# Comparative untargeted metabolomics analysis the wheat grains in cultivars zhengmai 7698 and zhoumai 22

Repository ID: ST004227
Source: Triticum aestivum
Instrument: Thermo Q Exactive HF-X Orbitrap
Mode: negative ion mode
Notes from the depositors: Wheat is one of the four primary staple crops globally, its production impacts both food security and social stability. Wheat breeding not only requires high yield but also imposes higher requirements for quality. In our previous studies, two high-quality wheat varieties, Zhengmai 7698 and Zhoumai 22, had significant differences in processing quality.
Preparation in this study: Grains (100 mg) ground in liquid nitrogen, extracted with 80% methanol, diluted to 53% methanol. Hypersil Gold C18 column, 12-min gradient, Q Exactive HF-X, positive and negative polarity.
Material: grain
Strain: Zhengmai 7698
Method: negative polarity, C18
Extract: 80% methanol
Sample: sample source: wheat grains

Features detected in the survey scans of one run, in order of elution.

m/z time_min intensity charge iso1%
255.0720 1.31 3.2e6 - -
259.9317 1.31 3.2e6 - -
710.1194 1.31 3.0e6 - -
389.1330 1.31 2.9e6 - -
132.9452 1.31 2.7e6 - -
368.0021 1.31 2.6e6 - -
269.0879 1.31 2.2e6 - -
232.9022 1.31 2.2e6 - -
243.0275 1.31 2.1e6 - -
281.9787 1.31 2.1e6 - -
154.9274 1.31 1.9e6 - -
280.0357 1.31 1.7e6 - -
259.0224 1.31 1.7e6 - -
316.0125 1.31 1.6e6 - -
657.0609 1.31 1.6e6 - -
213.0166 1.31 1.4e6 - -
249.0559 1.31 1.4e6 - -
418.1122 1.31 1.2e6 - -
176.0421 1.31 1.0e6 - -
122.9841 1.31 1.0e6 - -
355.0882 1.32 7.4e6 1 14
171.0056 1.32 5.6e6 - -
231.0274 1.32 4.8e6 - -
560.1518 1.32 3.8e6 1 15
211.0820 1.32 3.7e6 - -
228.0639 1.32 3.6e6 - -
124.9902 1.32 3.4e6 - -
381.0991 1.32 3.4e6 - -
313.1253 1.32 3.3e6 - -
118.0498 1.32 2.7e6 - -
367.0650 1.32 2.5e6 - -
174.0450 1.32 2.3e6 - -
307.1149 1.32 2.2e6 - -
244.0671 1.32 2.2e6 - -
314.1097 1.32 1.9e6 - -
221.5479 1.32 1.8e6 - -
162.0400 1.32 1.6e6 - -
110.9841 1.32 1.6e6 - -
259.0133 1.32 1.5e6 - -
140.0108 1.32 1.4e6 - -
558.1684 1.32 1.4e6 - -
623.1058 1.32 1.2e6 - -
176.9353 1.32 1.0e6 - -
271.0493 1.33 7.2e6 - -
219.0982 1.33 7.1e6 - -
338.0666 1.33 6.8e6 - -
228.0545 1.33 5.2e6 - -
495.1122 1.33 5.2e6 1 19
175.0465 1.33 4.0e6 - -
347.1195 1.33 3.9e6 - -
343.1245 1.33 3.5e6 - -
163.0603 1.33 3.1e6 - -
182.9961 1.33 2.4e6 - -
102.0548 1.33 2.4e6 - -
268.0856 1.33 2.0e6 - -
325.0776 1.33 1.8e6 - -
176.0556 1.33 1.7e6 - -
615.0683 1.34 5.9e6 - -
798.2417 1.34 5.0e6 - -
256.0592 1.34 3.2e6 - -
494.1649 1.34 3.2e6 - -
724.1955 1.34 3.0e6 - -
656.2164 1.35 7.5e6 - -
537.1678 1.35 7.3e6 1 34
437.0966 1.35 4.8e6 - -
587.1593 1.35 4.3e6 - -
556.1649 1.35 3.9e6 - -
679.2167 1.35 3.6e6 1 31
1277.4648 1.35 3.5e6 - -
699.2209 1.35 3.4e6 - -
379.0717 1.35 3.4e6 - -
114.0297 1.35 3.1e6 - -
349.0905 1.35 3.1e6 - -
749.2126 1.35 3.0e6 - -
1187.3479 1.35 2.8e6 - -
453.1015 1.35 2.5e6 - -
743.2471 1.35 2.3e6 - -
517.1636 1.35 2.2e6 - -
407.0957 1.35 2.1e6 - -
179.0191 1.35 1.5e6 - -
415.1459 1.35 7.7e6 1 20
882.2593 1.35 7.2e6 - -
1160.3850 1.35 6.4e6 1 46
998.3346 1.35 6.2e6 1 39
499.1530 1.35 5.3e6 - -
113.0230 1.35 4.0e6 - -
379.0542 1.35 3.5e6 - -
581.1939 1.35 3.1e6 - -
378.9454 1.35 2.2e6 - -
519.1567 1.35 1.9e6 - -
134.7872 1.35 1.7e6 - -
222.0697 1.35 1.7e6 - -
657.1648 1.36 2.6e6 - -
499.1710 1.36 2.2e6 - -
631.1660 1.36 1.4e6 - -
193.0711 1.37 4.7e6 - -
578.1942 1.37 4.4e6 - -
243.0621 1.37 2.4e6 - -
1027.2969 1.37 2.4e6 - -
599.1500 1.37 2.3e6 - -
203.0192 1.37 2.3e6 - -
565.1621 1.37 2.2e6 - -
531.2042 1.37 2.0e6 - -
521.1721 1.38 5.4e6 - -
1025.2958 1.38 5.0e6 - -
340.9978 1.38 4.4e6 - -
806.2707 1.38 4.3e6 - -
203.1032 1.38 4.0e6 - -
695.2248 1.38 3.9e6 - -
285.0650 1.38 3.7e6 - -
502.9627 1.38 3.5e6 - -
691.1858 1.38 3.4e6 - -
387.2595 1.38 3.0e6 - -
152.9854 1.38 2.9e6 - -
405.1079 1.38 2.8e6 - -
163.0239 1.38 2.8e6 - -
615.1522 1.38 2.7e6 - -
812.2680 1.38 2.7e6 - -
644.2177 1.38 2.3e6 - -
545.2203 1.38 2.3e6 - -
411.0605 1.38 2.2e6 - -
134.7844 1.38 2.1e6 - -
313.1142 1.38 1.9e6 - -
279.0390 1.38 1.6e6 - -
327.0932 1.39 7.7e6 - -
461.1512 1.39 7.7e6 - -
295.1033 1.39 7.1e6 - -
595.1883 1.39 5.1e6 - -
221.0299 1.39 4.8e6 - -
740.2474 1.39 4.5e6 - -
636.1976 1.39 4.2e6 - -
235.0456 1.39 4.0e6 - -
604.1820 1.39 3.4e6 - -
693.2575 1.39 3.2e6 - -
664.1762 1.39 3.1e6 - -
398.1305 1.39 2.9e6 - -
195.0329 1.39 2.6e6 - -
648.2470 1.39 2.6e6 - -
125.0233 1.39 2.2e6 - -
745.1821 1.39 1.9e6 - -
547.1885 1.39 1.7e6 - -
553.1873 1.39 1.7e6 - -
154.9977 1.39 1.6e6 - -
249.0615 1.39 1.5e6 - -
151.0061 1.39 1.5e6 - -
714.2400 1.40 7.6e6 - -
297.0826 1.40 6.4e6 - -
221.5537 1.40 6.3e6 - -
619.1732 1.40 5.6e6 - -
447.1362 1.40 5.1e6 - -
491.1617 1.40 5.1e6 - -
603.1436 1.40 4.9e6 - -
485.1510 1.40 4.7e6 - -
561.1674 1.40 4.6e6 - -
486.1471 1.40 4.3e6 - -
204.0872 1.40 3.6e6 - -
371.1195 1.40 3.5e6 - -
827.1987 1.40 2.8e6 - -
372.0940 1.40 2.2e6 - -
377.0262 1.40 2.0e6 - -
1008.2713 1.40 1.9e6 - -
165.0437 1.40 1.7e6 - -
801.2490 1.40 1.7e6 - -
137.2916 1.40 1.7e6 - -
311.0987 1.40 1.7e6 - -
218.0666 1.40 1.5e6 - -
115.9258 1.40 1.3e6 - -
503.9553 1.40 1.2e6 - -
337.0779 1.41 7.0e6 1 21
111.9284 1.41 6.7e6 - -
119.0338 1.41 6.2e6 - -
873.2731 1.41 5.9e6 1 52
933.2945 1.41 5.4e6 1 42
112.0374 1.41 4.9e6 - -
693.2106 1.41 4.4e6 - -
300.9897 1.41 4.3e6 - -
1035.3259 1.41 4.1e6 - -
188.0558 1.41 3.2e6 - -
707.2730 1.41 3.1e6 - -
217.0349 1.41 2.9e6 - -
223.0279 1.41 2.8e6 - -
1197.3770 1.41 2.8e6 - -
972.2987 1.41 2.4e6 - -
1215.3880 1.41 2.3e6 - -
125.7928 1.41 2.2e6 - -
764.1933 1.41 2.2e6 - -
325.1144 1.41 2.1e6 - -
129.9321 1.41 2.0e6 - -
331.0674 1.41 1.9e6 - -
119.0317 1.41 1.8e6 - -
112.1490 1.41 1.8e6 - -
1493.4864 1.41 1.8e6 - -
925.2432 1.41 1.6e6 - -
115.9236 1.41 1.5e6 - -
504.3738 1.41 1.3e6 - -
1331.4351 1.42 7.7e6 1 59
113.0231 1.42 5.2e6 - -
323.0984 1.42 5.1e6 - -
191.0293 1.42 4.8e6 - -
688.1719 1.42 3.7e6 - -
695.1892 1.42 3.4e6 - -
221.5603 1.42 3.4e6 - -
177.0397 1.42 3.3e6 - -
875.2874 1.42 3.0e6 - -
967.3166 1.42 2.9e6 - -
509.1992 1.42 2.5e6 - -
125.7900 1.42 2.3e6 - -
825.2535 1.42 2.3e6 - -
160.0606 1.42 2.1e6 - -
463.1455 1.42 2.0e6 - -
187.0242 1.42 1.9e6 - -
489.1463 1.42 1.9e6 - -
137.2943 1.42 1.7e6 - -
129.9347 1.42 1.7e6 - -
259.0573 1.42 1.7e6 - -
158.0449 1.42 1.2e6 - -
1313.4247 1.42 6.8e6 1 51
502.9527 1.42 6.0e6 - -
471.1359 1.42 3.5e6 - -
653.2156 1.42 3.3e6 - -
1207.3585 1.42 3.3e6 1 47
548.9288 1.42 3.1e6 - -
787.2545 1.42 3.0e6 - -
112.0399 1.42 2.4e6 - -
1291.4195 1.42 2.3e6 - -
723.1731 1.42 2.1e6 - -
261.0074 1.42 2.1e6 - -
611.1451 1.42 2.0e6 - -
445.1833 1.42 2.0e6 - -
666.2481 1.42 1.9e6 - -
799.2725 1.42 1.9e6 - -
131.0339 1.42 1.9e6 - -
1159.3772 1.42 1.8e6 - -
589.1623 1.42 1.8e6 - -
620.1764 1.42 1.8e6 - -
759.2212 1.42 1.7e6 - -
1160.8714 1.42 1.6e6 - -
501.1464 1.42 1.6e6 - -
112.1510 1.42 1.4e6 - -
144.0445 1.43 5.3e6 - -
341.0704 1.43 3.5e6 - -
230.0667 1.43 3.2e6 - -
145.0132 1.43 2.9e6 - -
159.0290 1.43 2.8e6 - -
549.2314 1.43 2.6e6 - -
1475.4792 1.43 2.4e6 1 66
143.0339 1.43 2.3e6 - -
144.0292 1.43 2.2e6 - -
387.1522 1.43 2.0e6 - -
487.1310 1.43 1.7e6 - -
341.2203 1.44 5.5e6 - -
341.1406 1.44 4.8e6 - -
636.2214 1.44 2.5e6 - -
130.0499 1.44 2.2e6 - -
715.2410 1.44 2.0e6 - -
251.0772 1.44 1.6e6 - -
1026.3005 1.44 1.5e6 - -
1106.3092 1.44 1.4e6 - -
116.0342 1.44 1.2e6 - -
132.9844 1.45 4.5e6 - -
340.7800 1.45 1.4e6 - -
272.0889 1.46 7.8e6 - -
241.0351 1.46 4.8e6 - -
341.2308 1.46 4.1e6 - -
341.0561 1.46 3.7e6 - -
503.3804 1.46 3.4e6 - -
503.0671 1.46 3.0e6 - -
341.1676 1.46 2.1e6 - -
522.1808 1.46 2.0e6 - -
197.0449 1.46 1.9e6 - -
462.1546 1.46 1.7e6 - -
968.3194 1.46 1.5e6 - -
1189.3483 1.46 1.4e6 - -
1309.4046 1.46 1.4e6 - -
254.0780 1.46 1.4e6 - -
162.0763 1.46 1.4e6 - -
769.2260 1.46 1.2e6 - -
1326.9269 1.46 1.1e6 - -
133.0203 1.47 3.6e6 - -
153.0547 1.47 2.5e6 - -
189.0874 1.47 2.5e6 - -
175.0240 1.47 1.8e6 - -
1245.4008 1.47 1.6e6 - -
998.3337 1.47 1.4e6 - -
691.2137 1.47 1.4e6 - -
781.2021 1.47 1.2e6 - -
133.0190 1.48 5.3e6 - -
341.1470 1.48 4.5e6 - -
503.2303 1.48 3.7e6 - -
975.7903 1.48 3.3e6 - -
549.1277 1.48 2.8e6 - -
539.2140 1.48 2.3e6 - -
503.2540 1.48 1.9e6 - -
191.0346 1.48 1.8e6 - -
387.1599 1.48 1.8e6 - -
341.0366 1.48 1.6e6 - -
142.0499 1.49 4.9e6 - -
648.1993 1.49 4.0e6 - -
309.1122 1.50 5.3e6 - -
528.1569 1.50 2.7e6 - -
800.2398 1.50 2.3e6 - -
799.2738 1.50 2.0e6 - -
943.2546 1.50 1.7e6 - -
1308.4006 1.50 1.6e6 2 115
1187.3466 1.50 1.6e6 - -
116.0705 1.50 1.4e6 - -
874.2770 1.50 1.1e6 - -
1146.3457 1.50 1.0e6 - -
417.1251 1.51 4.1e6 - -
1056.3149 1.51 3.5e6 2 103
503.3583 1.51 2.9e6 - -
459.1359 1.51 1.0e6 - -
1137.8426 1.51 2.1e6 - -
182.0451 1.51 2.0e6 - -
1061.2492 1.51 1.8e6 - -
748.1006 1.51 1.3e6 - -
1060.2414 1.51 1.3e6 - -
975.2890 1.52 4.7e6 - -
690.2102 1.52 4.0e6 - -
894.2615 1.52 3.7e6 2 77
579.1779 1.52 3.5e6 - -
717.1713 1.52 2.8e6 - -
1105.3066 1.52 2.7e6 - -
763.1894 1.53 7.2e6 - -
133.0067 1.53 3.4e6 - -
1057.3172 1.53 2.9e6 - -
813.2373 1.53 2.8e6 2 82
387.1381 1.53 2.8e6 - -
736.1373 1.53 2.3e6 1 45
899.1962 1.53 2.0e6 - -
804.2303 1.53 1.6e6 - -
723.2055 1.53 1.5e6 - -
1029.3128 1.54 5.4e6 1 42
913.2660 1.54 4.2e6 - -
751.2130 1.54 2.3e6 - -
555.1181 1.54 1.9e6 - -
1163.3329 1.54 1.8e6 1 64
655.1760 1.54 1.1e6 - -
832.2288 1.55 2.4e6 - -
675.1369 1.55 1.7e6 - -
1001.2816 1.55 1.1e6 - -
607.0776 1.55 1.0e6 - -
718.1746 1.55 1.0e6 - -
1075.3187 1.56 3.4e6 1 34
867.2599 1.56 2.9e6 1 40
633.1278 1.56 2.7e6 - -
898.1904 1.56 2.6e6 - -
383.1195 1.56 2.6e6 - -
561.1208 1.56 2.2e6 - -
1065.2884 1.56 1.2e6 - -
609.1247 1.56 1.1e6 - -
445.0736 1.56 1.0e6 - -
497.1130 1.57 5.4e6 1 22
354.0612 1.57 2.5e6 - -
1191.3639 1.57 1.7e6 - -
914.2693 1.57 1.6e6 1 41
621.0979 1.57 1.2e6 - -
409.0965 1.58 4.9e6 1 22
387.0916 1.58 1.7e6 - -
603.1292 1.59 2.3e6 - -
821.2188 1.59 2.0e6 - -
965.2307 1.59 1.5e6 - -
691.1027 1.59 1.4e6 - -
548.9242 1.59 1.0e6 - -
455.1021 1.60 6.8e6 - -
525.1441 1.60 3.5e6 - -
607.1273 1.60 2.8e6 - -
133.0084 1.60 2.6e6 - -
733.2027 1.60 1.9e6 - -
587.1149 1.60 1.7e6 - -
132.9333 1.60 1.0e6 - -
133.0191 1.61 2.9e6 - -
340.9979 1.61 2.0e6 - -
687.1967 1.62 1.1e6 - -
341.2239 1.63 2.4e6 - -
503.3696 1.63 2.1e6 - -
341.1472 1.63 1.4e6 - -
503.2307 1.63 1.4e6 - -
502.9434 1.63 1.2e6 - -
549.4044 1.63 1.1e6 - -
1137.8415 1.63 1.1e6 - -
341.0507 1.63 1.0e6 - -
799.2365 1.64 6.5e6 - -
133.0154 1.64 6.4e6 - -
503.3785 1.64 1.9e6 - -
341.1606 1.64 1.5e6 - -
133.0254 1.64 1.5e6 - -
503.2548 1.64 1.4e6 - -
386.9761 1.64 1.1e6 - -
387.2602 1.64 1.0e6 - -
549.4145 1.64 1.0e6 - -
439.0752 1.65 8.1e6 1 17
341.2182 1.65 1.5e6 - -
737.2365 1.65 1.4e6 - -
221.5677 1.65 1.3e6 - -
456.1055 1.65 1.2e6 - -
503.3577 1.65 1.1e6 - -
549.1280 1.66 1.5e6 - -
387.1034 1.67 3.6e6 - -
441.0338 1.67 1.9e6 - -
